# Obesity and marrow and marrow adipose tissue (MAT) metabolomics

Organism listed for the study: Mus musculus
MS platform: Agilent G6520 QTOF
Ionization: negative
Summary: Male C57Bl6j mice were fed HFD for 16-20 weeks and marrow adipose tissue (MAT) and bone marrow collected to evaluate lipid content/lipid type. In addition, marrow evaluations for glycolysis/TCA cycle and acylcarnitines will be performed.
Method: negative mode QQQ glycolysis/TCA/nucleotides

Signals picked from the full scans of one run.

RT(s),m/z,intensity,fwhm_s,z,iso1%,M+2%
1718,513.298,6.9e2,25,-,-,-
1718,253.215,6.1e2,10,-,-,-
1718,504.290,5.5e2,10,-,-,-
1718,402.995,5.3e2,29,-,-,-
1718,502.271,4.6e2,11,-,-,-
1718,532.315,4.1e2,13,-,-,-
1719,486.251,5.4e2,27,-,-,-
1720,116.072,8.3e2,24,-,-,-
1720,332.917,5.1e2,20,-,-,-
1720,444.864,4.4e2,18,-,-,-
1721,330.978,6.7e2,32,-,-,-
1721,259.923,3.8e2,16,-,-,-
1722,134.896,6.5e2,12,-,-,-
1722,475.268,5.6e2,9,-,-,-
1722,130.087,5.2e2,23,-,-,-
1723,501.271,7.9e2,5,-,-,-
1723,59.014,6.9e2,4,-,-,-
1723,530.322,5.2e2,12,-,-,-
1723,347.086,4.6e2,11,-,-,-
1724,637.342,2.9e2,4,-,-,-
1725,274.052,7.1e2,36,-,-,-
1725,257.929,6.8e2,10,-,-,-
1725,313.908,4.6e2,6,-,-,-
1725,341.031,4.4e2,9,-,-,-
1725,697.353,3.0e2,12,-,-,-
1726,329.094,4.8e2,33,-,-,-
1727,330.919,8.7e2,39,-,-,-
1727,515.284,8.3e2,6,-,-,-
1727,339.035,7.6e2,31,-,-,-
1727,197.810,7.0e2,10,-,-,-
1727,136.936,4.2e2,20,-,-,-
1727,697.348,3.4e2,18,-,-,-
1728,327.016,9.3e2,64,-,-,-
1728,504.298,4.9e2,11,-,-,-
1728,499.280,4.1e2,13,-,-,-
1729,294.887,7.7e2,11,-,-,-
1729,335.906,5.9e2,9,-,-,-
1729,269.249,4.3e2,17,-,-,-
1729,490.277,4.1e2,9,-,-,-
1730,412.822,6.9e2,8,-,-,-
1730,372.864,5.5e2,11,-,-,-
1731,294.891,7.2e2,55,-,-,-
1731,637.346,4.4e2,23,-,-,-
1731,527.274,3.2e2,8,-,-,-
1732,272.885,5.6e2,10,-,-,-
1732,490.287,5.3e2,7,-,-,-
1732,211.931,4.2e2,40,-,-,-
1732,527.284,3.3e2,24,-,-,-
1733,270.904,6.2e2,19,-,-,-
1733,398.863,4.7e2,21,-,-,-
1733,371.867,4.4e2,11,-,-,-
1733,418.231,4.2e2,12,-,-,-
1734,463.268,8.3e2,62,-,-,-
1734,194.907,5.2e2,19,-,-,-
1734,297.154,4.4e2,47,-,-,-
1734,155.946,2.9e2,18,-,-,-
1735,339.039,7.1e2,5,-,-,-
1735,174.958,6.1e2,13,-,-,-
1735,265.148,5.6e2,64,-,-,-
1735,430.975,5.6e2,30,-,-,-
1735,180.990,3.8e2,7,-,-,-
1736,241.217,5.8e2,20,-,-,-
1737,330.982,6.2e2,8,-,-,-
1737,249.977,5.2e2,17,-,-,-
1737,419.210,3.6e2,7,-,-,-
1738,274.054,5.1e2,12,-,-,-
1738,446.236,4.2e2,18,-,-,-
1738,445.241,2.9e2,8,-,-,-
1739,395.869,4.9e2,23,-,-,-
1739,250.980,4.1e2,6,-,-,-
1740,330.922,6.7e2,15,-,-,-
1740,472.248,6.0e2,20,-,-,-
1740,530.314,6.0e2,15,-,-,-
1740,199.170,3.4e2,7,-,-,-
1741,348.875,7.8e2,61,-,-,-
1741,330.976,7.5e2,8,-,-,-
1741,280.984,6.3e2,40,-,-,-
1742,371.870,5.0e2,8,-,-,-
1742,430.838,4.5e2,21,-,-,-
1743,513.297,7.8e2,17,-,-,-
1743,345.092,6.7e2,21,-,-,-
1743,473.271,6.1e2,20,-,-,-
1743,397.864,5.4e2,13,-,-,-
1743,398.863,5.0e2,25,-,-,-
1743,444.865,4.2e2,6,-,-,-
1744,279.235,7.3e2,58,-,-,-
1744,671.329,2.9e2,9,-,-,-
1744,325.180,6.0e2,9,-,-,-
1744,326.021,4.5e2,13,-,-,-
1744,367.888,3.6e2,17,-,-,-
1745,433.299,8.5e2,22,-,-,-
1745,501.266,7.5e2,46,-,-,-
1745,168.989,6.1e2,36,-,-,-
1745,259.920,5.3e2,23,-,-,-
1745,505.281,4.8e2,26,-,-,-
1745,329.093,4.2e2,8,-,-,-
1745,372.870,4.2e2,17,-,-,-
1745,130.992,4.1e2,6,-,-,-
1746,176.047,6.5e2,15,-,-,-
1746,341.032,4.5e2,6,-,-,-
1746,332.916,3.3e2,13,-,-,-
1746,491.263,3.3e2,9,-,-,-
1746,474.250,3.1e2,16,-,-,-
1747,209.934,8.0e2,31,-,-,-
1748,248.049,3.4e2,9,-,-,-
1749,474.847,6.2e2,29,-,-,-
1749,257.931,5.1e2,10,-,-,-
1750,274.055,4.5e2,8,-,-,-
1751,265.145,5.1e2,7,-,-,-
1751,502.261,4.1e2,23,-,-,-
1751,261.060,3.5e2,12,-,-,-
1752,311.903,7.8e2,8,-,-,-
1752,486.256,3.6e2,15,-,-,-
1753,311.168,8.2e2,16,-,-,-
1753,230.985,5.9e2,26,-,-,-
1753,490.284,3.6e2,6,-,-,-
1754,253.218,5.7e2,16,-,-,-
1754,444.866,3.1e2,8,-,-,-
1755,325.187,7.7e2,14,-,-,-
1755,335.905,7.3e2,17,-,-,-
1755,119.035,7.0e2,84,-,-,-
1755,249.976,6.5e2,17,-,-,-
1755,407.278,5.1e2,16,-,-,-
1756,637.331,3.4e2,8,-,-,-
1757,290.905,7.2e2,22,-,-,-
1757,259.921,4.2e2,8,-,-,-
1757,395.870,4.1e2,28,-,-,-
1757,253.021,4.0e2,12,-,-,-
1757,260.919,3.5e2,9,-,-,-
1758,198.954,7.2e2,75,-,-,-
1758,330.919,6.1e2,7,-,-,-
1758,486.262,5.0e2,6,-,-,-
1759,421.226,9.1e2,34,-,-,-
1759,488.284,8.3e2,41,-,-,-
1759,515.282,6.5e2,37,-,-,-
1759,472.242,6.0e2,15,-,-,-
1759,293.176,4.1e2,7,-,-,-
1760,325.184,9.7e2,19,-,-,-
1760,241.216,6.2e2,56,-,-,-
1760,330.977,6.1e2,25,-,-,-
1760,257.927,5.7e2,26,-,-,-
1760,473.267,5.1e2,29,-,-,-
1760,136.936,4.2e2,15,-,-,-
1760,531.292,4.0e2,17,-,-,-
1761,444.238,7.5e2,13,-,-,-
1761,280.982,5.7e2,12,-,-,-
1761,499.283,3.4e2,8,-,-,-
1762,397.866,5.9e2,16,-,-,-
1762,199.802,4.5e2,19,-,-,-
1763,209.934,8.3e2,39,-,-,-
1763,326.019,3.0e2,8,-,-,-
1764,338.898,4.9e2,22,-,-,-
1765,227.201,8.7e2,39,-,-,-
1765,168.989,6.1e2,42,-,-,-
1765,530.311,5.2e2,13,-,-,-
1765,402.999,3.5e2,7,-,-,-
1766,235.922,4.0e2,9,-,-,-
1766,282.249,3.3e2,6,-,-,-
1767,371.867,4.3e2,15,-,-,-
1768,345.090,6.3e2,39,-,-,-
1769,330.919,6.7e2,24,-,-,-
1769,176.047,5.3e2,12,-,-,-
1769,337.902,5.1e2,18,-,-,-
1769,367.887,3.8e2,18,-,-,-
1770,335.903,6.5e2,55,-,-,-
1770,180.988,4.4e2,19,-,-,-
1770,407.279,3.7e2,6,-,-,-
1770,430.836,3.7e2,22,-,-,-
1770,372.867,3.6e2,13,-,-,-
1771,513.295,5.9e2,21,-,-,-
1771,529.285,5.0e2,26,-,-,-
1771,261.058,4.1e2,9,-,-,-
1772,253.216,6.2e2,21,-,-,-
1772,272.885,5.0e2,55,-,-,-
1772,269.245,4.4e2,8,-,-,-
1772,504.282,3.8e2,15,-,-,-
1772,446.235,3.7e2,18,-,-,-
1773,279.231,8.1e2,26,-,-,-
1773,462.270,6.1e2,19,-,-,-
1774,311.905,8.7e2,35,-,-,-
1774,517.280,5.7e2,30,-,-,-
1774,199.168,3.4e2,9,-,-,-
1774,329.096,3.3e2,6,-,-,-
1774,671.338,3.0e2,12,-,-,-
1775,249.975,7.1e2,16,-,-,-
1775,337.896,5.6e2,14,-,-,-
1775,309.099,4.9e2,9,-,-,-
1775,59.014,4.5e2,11,-,-,-
1775,445.242,4.1e2,4,-,-,-
1775,214.913,3.6e2,6,-,-,-
1775,402.993,3.5e2,12,-,-,-
1776,380.976,7.4e2,40,-,-,-
1776,314.906,6.3e2,82,-,-,-
1776,663.340,4.9e2,18,-,-,-
1776,530.318,4.9e2,23,-,-,-
1776,486.251,4.4e2,6,-,-,-
1776,472.245,4.2e2,6,-,-,-
1776,398.863,2.8e2,5,-,-,-
1777,421.227,1.0e3,50,-,-,-
1777,499.278,3.5e2,10,-,-,-
